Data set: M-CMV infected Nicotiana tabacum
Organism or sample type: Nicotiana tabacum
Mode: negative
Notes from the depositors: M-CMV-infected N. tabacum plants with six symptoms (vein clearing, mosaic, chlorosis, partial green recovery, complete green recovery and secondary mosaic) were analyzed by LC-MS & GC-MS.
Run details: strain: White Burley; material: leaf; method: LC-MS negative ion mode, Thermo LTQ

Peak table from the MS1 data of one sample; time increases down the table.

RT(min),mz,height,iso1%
3.34,579.3,7.3e2,-
3.34,337.2,6.4e2,-
3.34,405.2,6.3e2,-
3.35,325.2,7.6e2,-
3.35,449.2,2.8e3,40
3.35,820.7,2.2e3,-
3.35,700.4,1.3e3,-
3.35,686.4,1.0e3,-
3.35,717.4,9.4e2,-
3.35,298.3,6.8e2,-
3.35,525.4,6.6e2,-
3.35,331.1,6.5e2,-
3.35,720.2,6.2e2,-
3.35,580.3,5.9e2,-
3.36,465.2,1.1e3,-
3.36,441.5,9.9e2,41
3.36,723.3,8.5e2,-
3.36,585.4,7.2e2,56
3.36,176.2,6.7e2,-
3.37,417.2,4.0e3,26
3.37,197.0,2.5e3,-
3.37,602.4,2.2e3,33
3.37,341.2,1.8e3,31
3.37,160.3,1.3e3,-
3.37,851.3,1.2e3,36
3.37,520.2,1.1e3,-
3.37,322.2,9.6e2,-
3.37,265.2,9.4e2,-
3.37,791.2,7.0e2,79
3.38,249.2,2.2e3,-
3.38,385.3,7.7e2,-
3.38,359.3,7.2e2,-
3.39,431.2,4.9e3,28
3.39,224.2,8.6e2,-
3.39,192.2,7.7e2,-
3.39,430.5,7.4e2,-
3.39,272.2,6.4e2,-
3.39,388.5,5.9e2,-
3.40,391.2,8.0e2,-
3.40,607.3,6.0e2,-
